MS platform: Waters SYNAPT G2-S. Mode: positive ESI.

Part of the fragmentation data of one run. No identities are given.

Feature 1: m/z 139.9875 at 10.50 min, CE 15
131.7848		123
128.0636		31
77.4276		29
77.3911		999
68.1915		27

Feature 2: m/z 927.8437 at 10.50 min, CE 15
920.1406		427
908.5861		448
906.7108		464
901.0663		659
886.6014		680
884.2053		897
881.2784		999
836.8326		416
829.2188		486
821.1489		610
816.4576		394
788.1889		589
787.6166		367
786.5159		410
767.9272		400
767.7122		697
718.9081		632
686.6230		788
686.4322		529
666.0083		421
629.8832		594
571.0611		356
568.9168		351
507.9571		502
417.1974		356
315.1112		740
182.1296		378
136.0771		519

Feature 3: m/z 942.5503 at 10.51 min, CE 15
942.5526		999
930.0198		526
929.3224		463
919.2999		369
911.4377		650
902.5716		379
887.6003		330
855.9769		359
827.4312		768
826.4502		625
824.1708		463
811.5406		526
791.6331		320
789.3902		482
760.4684		856
733.0378		566
713.7628		350
708.8607		374
694.6180		320
674.5922		389
665.3993		389
646.7800		350
625.1197		448
562.7708		350
452.6707		340
276.1088		320
120.0786		433
84.0805		340

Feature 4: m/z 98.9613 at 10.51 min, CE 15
88.0831		35
88.0441		999

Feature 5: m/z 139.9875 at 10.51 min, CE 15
133.3819		403
130.3357		340
110.8957		363
98.9623		999

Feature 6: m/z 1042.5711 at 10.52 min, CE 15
1039.6854		790
1037.7418		724
1036.8761		398
1032.0437		388
1031.8347		999
1017.1366		367
1014.7317		340
1002.6260		808
987.0822		345
969.0317		350
968.2298		383
959.1995		400
953.9196		441
950.7859		559
947.7763		410
944.0359		639
932.8197		357
931.3283		350
919.6157		554
906.5558		545
905.4626		382
864.3205		497
164.1125		773
130.9028		528
119.0600		372
84.9293		576
77.9439		431
58.9783		341

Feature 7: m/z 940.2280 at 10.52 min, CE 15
930.0798		796
925.8038		697
924.1559		536
894.8958		702
887.9880		666
874.8223		645
871.8330		640
865.4351		551
851.0104		864
848.0920		656
843.5865		807
840.1000		432
835.1067		931
822.7929		635
804.6918		999
803.7021		442
777.4565		442
763.3952		614
762.4859		468
736.1600		432
721.0921		583
680.1484		562
637.0709		520
598.7697		484
587.1946		500
544.7728		447
212.0658		556
110.0715		538

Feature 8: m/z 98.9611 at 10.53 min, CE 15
96.4459		999

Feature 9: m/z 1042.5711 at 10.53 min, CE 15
1039.8646		302
1036.7432		391
1029.5316		227
1024.5408		398
1023.9321		330
1019.6821		302
1011.0754		247
992.5733		254
988.9196		711
986.6860		443
982.5094		340
961.5359		227
933.7696		285
922.4771		598
919.4058		227
919.2802		247
911.3188		999
876.1420		258
867.6909		258
838.8484		240
835.7521		227
824.7938		230
819.8801		237
780.3730		264
743.1969		598
533.2393		275
504.2292		237
120.0815		230

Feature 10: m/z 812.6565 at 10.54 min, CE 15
806.6961		704
804.9852		253
801.7162		262
789.9257		330
786.4350		372
772.6534		381
757.7108		255
728.8838		550
715.8081		267
703.9662		276
648.3145		309
593.4973		248
537.9837		370
508.7764		260
490.7575		222
429.3486		356
302.1424		295
259.2596		218
156.1817		309
139.8594		248
129.1055		242
122.1467		300
102.0400		267
101.9472		414
94.9961		999
70.0660		290
66.0683		723
66.0643		649

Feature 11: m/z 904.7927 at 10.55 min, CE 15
899.8484		178
897.6751		249
896.7682		314
894.4865		659
882.7985		438
878.4099		185
872.1700		207
865.8278		278
854.4120		232
853.3155		888
847.2465		311
842.0190		323
837.8712		254
825.5661		850
813.4196		175
812.8002		202
794.4052		300
790.4721		214
759.8749		202
737.3915		236
706.7964		287
423.2641		198
400.2350		187
391.0325		340
368.2149		189
301.2984		999
136.0764		211
86.0977		223

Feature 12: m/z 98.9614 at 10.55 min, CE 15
61.3373		999
58.0492		479

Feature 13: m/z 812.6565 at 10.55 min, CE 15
791.9357		220
780.5736		719
770.0696		367
762.8599		447
737.4292		571
721.1896		397
702.8433		269
687.8038		269
686.4755		424
680.2463		386
675.8457		201
658.7922		624
656.3232		238
653.7357		337
648.1501		208
602.2581		291
574.8367		223
549.6047		220
525.7272		189
497.1711		269
455.0666		238
387.4294		999
386.1771		220
309.1316		193
244.1005		348
213.0902		189
199.1274		223
184.0736		197

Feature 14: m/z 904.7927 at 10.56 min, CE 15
901.8176		999
901.7787		538
898.0444		402
897.9897		934
894.1779		491
881.4150		739
868.4688		497
868.1277		561
862.9307		526
858.0321		514
843.3471		508
841.9470		544
837.5789		620
820.1778		674
817.6788		958
809.3254		455
805.4079		420
799.6454		650
795.4106		627
795.2438		449
750.2089		431
745.3851		680
738.8895		928
723.1022		455
657.7143		449
212.1431		502
129.1037		431
120.0805		662

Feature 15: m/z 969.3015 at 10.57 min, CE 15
962.1339		793
961.8820		502
959.3145		289
955.9673		464
955.5574		544
952.5634		321
951.5446		258
945.6362		659
944.4565		479
941.0990		492
937.9255		231
934.3705		474
933.3698		733
931.0399		284
930.6274		391
921.4133		260
911.4311		999
907.8682		377
907.1814		303
906.3870		349
885.2106		229
882.4257		416
878.9063		976
843.0859		692
816.8592		347
752.2333		246
115.9282		348
55.0245		385

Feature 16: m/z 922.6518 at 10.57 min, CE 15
919.9692		342
915.8948		360
914.9858		221
887.2800		337
884.7413		402
882.2595		461
882.2229		192
870.4020		206
832.4406		286
827.1950		269
815.6647		294
805.3464		241
797.7153		209
788.1569		340
785.6736		354
776.2703		331
770.6157		365
769.4207		408
763.3992		286
758.9879		204
710.9485		255
688.3585		291
579.6396		357
561.0912		999
475.7629		235
337.6548		258
326.1257		201
70.9075		922

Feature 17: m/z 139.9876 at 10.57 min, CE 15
135.8869		999
100.9566		240

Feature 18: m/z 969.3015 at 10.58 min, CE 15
952.6387		174
949.7986		109
948.5569		142
935.9013		86
935.4762		140
917.3196		103
914.9968		168
905.3773		298
900.0828		209
897.2818		235
883.7775		115
883.3016		150
882.0259		107
863.1583		99
857.9012		152
845.0974		117
816.7423		94
798.0703		134
792.6653		98
771.2214		97
758.0605		89
749.8764		98
729.9245		93
651.6694		90
631.0015		152
611.1381		103
579.3303		123
305.0835		999

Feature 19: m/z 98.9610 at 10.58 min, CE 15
58.4874		130
53.5851		999

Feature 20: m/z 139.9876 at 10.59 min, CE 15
102.0452		899
98.9614		999
98.9574		490

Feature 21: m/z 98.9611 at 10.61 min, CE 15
68.2281		999

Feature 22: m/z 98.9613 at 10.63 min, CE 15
64.6824		999

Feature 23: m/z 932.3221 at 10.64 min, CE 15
930.2170		675
924.3858		870
923.4828		389
921.3284		846
918.5959		384
918.0708		504
899.1948		721
891.9412		351
884.7368		365
874.2667		453
871.5445		749
852.5988		342
849.1176		999
832.8032		675
818.8979		370
815.2119		518
814.3821		365
807.7780		370
797.3552		416
674.9101		634
674.0246		393
582.2422		481
564.9667		564
439.2483		333
266.0728		592
237.1246		509
206.0888		338
70.0669		361

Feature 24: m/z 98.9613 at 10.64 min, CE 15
93.8461		999
90.9953		333
90.9048		754
89.1379		386

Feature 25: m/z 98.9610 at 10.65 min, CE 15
57.6697		999

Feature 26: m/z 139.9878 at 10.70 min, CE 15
100.9570		999

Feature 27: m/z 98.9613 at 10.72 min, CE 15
92.2942		749
69.6230		999
60.8185		748

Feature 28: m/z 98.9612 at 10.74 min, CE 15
55.9490		999

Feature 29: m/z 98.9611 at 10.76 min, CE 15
51.0865		999

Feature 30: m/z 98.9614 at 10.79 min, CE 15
81.3197		34
81.2824		999
54.4083		24
50.0467		21

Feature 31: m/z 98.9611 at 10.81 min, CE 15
74.6687		999
68.6115		946

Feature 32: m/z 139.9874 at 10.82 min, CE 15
98.9618		999

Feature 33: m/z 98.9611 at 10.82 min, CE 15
75.8526		999

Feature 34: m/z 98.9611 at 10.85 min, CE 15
56.7735		999

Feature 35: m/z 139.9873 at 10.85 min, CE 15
98.9605		999

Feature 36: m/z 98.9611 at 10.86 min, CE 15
95.8875		91
94.0123		91
90.0009		212
87.0253		807
86.9218		343
83.9844		696
80.8789		201
63.8962		76
62.9027		91
58.0184		999
57.9554		202
52.8997		540
51.9327		555

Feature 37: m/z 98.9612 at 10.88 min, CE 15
95.9582		46
93.8863		59
91.9913		42
87.9592		67
79.9863		34
79.9497		999
78.0617		26
72.0934		31
70.9392		57
64.9970		72
63.9986		104
61.0207		33
56.9856		197
55.0413		42
52.0517		267
50.9266		86

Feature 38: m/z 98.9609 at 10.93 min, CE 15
94.1074		139
87.9397		578
76.0014		999
69.0868		99
54.0451		65
51.0544		88
50.9019		58

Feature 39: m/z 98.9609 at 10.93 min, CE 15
77.3866		999

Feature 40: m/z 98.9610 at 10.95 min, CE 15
96.8809		145
95.0211		66
92.0923		153
87.0094		75
85.0202		162
83.0754		124
75.1091		66
75.0657		62
72.9704		340
71.0927		999
69.9187		124
59.9837		66
55.0543		82
54.9203		286
54.0799		419
53.9531		58
52.9659		91
52.0320		311
51.0014		498

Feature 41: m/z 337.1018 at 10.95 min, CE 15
337.1042		24
297.2417		23
290.1567		51
280.1013		22
271.0190		24
245.0977		34
242.9684		45
242.9265		46
242.9051		999
215.2357		39
207.8229		35
183.1000		28
159.0891		37
136.8950		77

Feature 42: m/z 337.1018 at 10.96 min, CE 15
337.1046		513
307.2907		222
295.1886		444
281.9703		943
279.8626		208
265.2598		333
217.1249		999
210.8650		318
201.0878		278
188.2022		208
157.0304		430
154.9999		375
116.1353		250
109.1010		458
105.0712		222
95.8810		624

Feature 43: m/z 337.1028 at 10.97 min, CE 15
337.1033		583
315.1542		575
314.2814		333
294.2857		475
288.0224		266
277.3478		458
234.1035		425
202.1159		291
201.1294		258
195.1166		300
187.8956		291
183.1148		333
177.0807		674
176.9218		333
175.9463		941
168.9919		758
164.8926		999
163.2065		308
161.8628		341
158.9946		250
156.8423		516
152.0644		258
124.9697		333
113.8710		350
72.0714		724
64.9663		283
53.9192		816
51.8955		241

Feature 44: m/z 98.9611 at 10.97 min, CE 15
90.0529		933
84.6465		999

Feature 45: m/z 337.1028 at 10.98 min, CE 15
337.1044		917
294.3130		173
294.1106		308
293.1007		180
291.8269		270
277.8545		158
268.9397		188
262.1312		180
238.0938		105
236.8274		203
219.8970		105
201.0224		406
190.0863		406
179.0881		285
174.0520		143
169.8654		233
167.0893		999
164.8734		135
149.1343		593
143.9803		240
139.0059		165
138.8863		113
136.8804		188
134.0412		270
129.1011		120
119.0346		360
57.0324		217

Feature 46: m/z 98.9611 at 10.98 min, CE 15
94.4576		514
88.5096		999

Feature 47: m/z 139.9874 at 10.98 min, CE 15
98.9601		999

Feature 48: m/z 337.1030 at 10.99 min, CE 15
337.1028		250
307.1292		95
290.8228		327
279.8565		172
261.1959		113
251.1404		110
234.9946		95
202.2598		256
192.8761		95
180.1800		219
172.7861		99
169.8313		999
167.1644		86
146.9611		95
140.9951		250
133.8759		192
126.1374		91
119.9257		106
117.0333		97
97.9812		824
72.9340		453
70.9901		137
70.8796		712
63.0799		225
62.0907		396
57.9329		100
56.0611		170
55.0154		164

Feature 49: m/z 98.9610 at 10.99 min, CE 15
57.7993		999
55.4207		586

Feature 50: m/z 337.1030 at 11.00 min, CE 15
307.1333		636
298.8301		439
294.0782		454
292.1511		469
258.8494		288
241.0972		651
238.8154		363
232.0362		605
222.8437		227
213.0382		303
190.9093		242
190.8776		272
182.8650		242
181.0661		999
178.8719		393
164.8566		272
115.0778		605
112.9908		469
109.0977		530

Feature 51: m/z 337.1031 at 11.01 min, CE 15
337.1023		245
335.2024		175
329.9353		304
309.9671		136
302.6990		185
289.1929		129
286.8946		355
230.2373		114
194.8962		117
188.1702		999
177.9789		95
176.2073		428
164.8591		110
151.0204		131
145.8196		119
142.9501		253
123.0765		122
122.0505		182
106.0661		158
103.9964		209
101.9251		87
87.8863		362
84.0664		102
83.1133		117
68.9028		105
65.9559		248
65.8921		192
60.9960		122
